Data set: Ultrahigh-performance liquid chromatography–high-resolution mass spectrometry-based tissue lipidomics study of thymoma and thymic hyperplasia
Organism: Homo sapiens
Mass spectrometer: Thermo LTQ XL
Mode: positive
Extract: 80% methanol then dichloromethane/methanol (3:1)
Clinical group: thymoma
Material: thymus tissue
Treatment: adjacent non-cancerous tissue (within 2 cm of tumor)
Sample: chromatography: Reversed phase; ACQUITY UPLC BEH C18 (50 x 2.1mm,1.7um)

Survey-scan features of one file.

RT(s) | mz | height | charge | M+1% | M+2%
1029 | 199.992 | 1.5e4 | - | - | -
1029 | 944.861 | 1.0e4 | 1 | 62 | -
1029 | 914.816 | 5.5e3 | - | - | -
1030 | 890.817 | 6.0e4 | 1 | 61 | -
1030 | 838.786 | 4.7e4 | 1 | 54 | -
1030 | 876.886 | 9.8e3 | - | - | -
1031 | 916.830 | 1.9e4 | - | - | -
1031 | 918.847 | 1.4e4 | - | - | -
1031 | 384.327 | 1.2e4 | - | - | -
1031 | 860.806 | 7.4e3 | 1 | 67 | -
1031 | 878.773 | 5.5e3 | - | - | -
1032 | 384.336 | 3.8e4 | - | - | -
1032 | 121.120 | 2.0e4 | - | - | -
1032 | 198.116 | 1.9e4 | - | - | -
1032 | 429.392 | 1.4e4 | - | - | -
1032 | 878.785 | 7.3e3 | - | - | -
1033 | 857.738 | 4.4e4 | 1 | 57 | 21
1033 | 892.819 | 9.8e3 | - | - | -
1033 | 834.791 | 7.3e3 | 1 | 58 | -
1034 | 384.323 | 9.0e3 | - | - | -
1034 | 840.792 | 8.4e3 | - | - | -
1034 | 429.452 | 7.9e3 | - | - | -
1036 | 199.993 | 1.1e4 | - | - | -
1037 | 959.882 | 1.4e4 | 1 | 39 | -
1038 | 909.787 | 3.1e4 | 1 | 63 | 22
1038 | 904.792 | 7.0e3 | - | - | -
1039 | 100.650 | 4.4e4 | - | - | -
1039 | 935.805 | 6.5e3 | 1 | 58 | -
1039 | 158.964 | 5.6e3 | - | - | -
1040 | 853.805 | 3.5e4 | 1 | 30 | 9
1040 | 883.772 | 3.0e4 | 1 | 50 | 16
1040 | 958.878 | 1.8e4 | - | - | -
1040 | 925.761 | 1.7e4 | 1 | 64 | 22
1040 | 899.746 | 1.4e4 | 1 | 50 | -
1040 | 238.096 | 6.3e3 | - | - | -
1042 | 384.386 | 6.7e3 | - | - | -
1044 | 198.119 | 1.4e4 | - | - | -
1044 | 384.331 | 1.0e4 | - | - | -
1044 | 199.985 | 9.2e3 | - | - | -
1044 | 384.382 | 6.3e3 | - | - | -
1044 | 384.312 | 6.2e3 | - | - | -
1045 | 902.795 | 6.1e3 | - | - | -
1045 | 862.821 | 5.8e3 | 1 | 57 | -
1046 | 430.375 | 2.1e4 | - | - | -
1047 | 892.832 | 2.0e4 | 1 | 60 | -
1047 | 866.816 | 1.2e4 | 1 | 87 | 23
1047 | 836.806 | 5.6e3 | - | - | -
1047 | 799.945 | 5.4e3 | - | - | -
1049 | 919.850 | 1.1e4 | - | - | -
1050 | 385.340 | 8.1e3 | - | - | -
1051 | 198.123 | 1.4e4 | - | - | -
1053 | 199.990 | 9.3e3 | - | - | -
1054 | 958.877 | 2.0e4 | 1 | 47 | -
1054 | 934.882 | 1.0e4 | - | - | -
1055 | 880.832 | 4.5e4 | 1 | 55 | 15
1057 | 984.893 | 5.3e3 | 1 | 86 | -
1059 | 894.848 | 1.2e4 | - | - | -
1060 | 429.456 | 5.5e3 | - | - | -
1061 | 429.447 | 5.8e3 | - | - | -
1062 | 384.369 | 1.2e4 | 1 | 27 | -
1062 | 121.120 | 1.1e4 | - | - | -
1064 | 920.862 | 2.0e4 | 1 | 64 | -
1064 | 946.878 | 1.2e4 | 1 | 51 | -
1064 | 895.850 | 8.7e3 | - | - | -
1064 | 158.964 | 6.8e3 | - | - | -
1066 | 385.339 | 6.9e3 | - | - | -
1067 | 429.391 | 9.3e3 | - | - | -
1069 | 934.878 | 3.3e4 | 1 | 59 | -
1069 | 960.894 | 2.6e4 | 1 | 73 | -
1069 | 910.869 | 6.3e3 | - | - | -
1070 | 908.863 | 3.0e4 | - | - | -
1070 | 986.911 | 7.6e3 | - | - | -
1077 | 681.491 | 7.9e3 | - | - | -
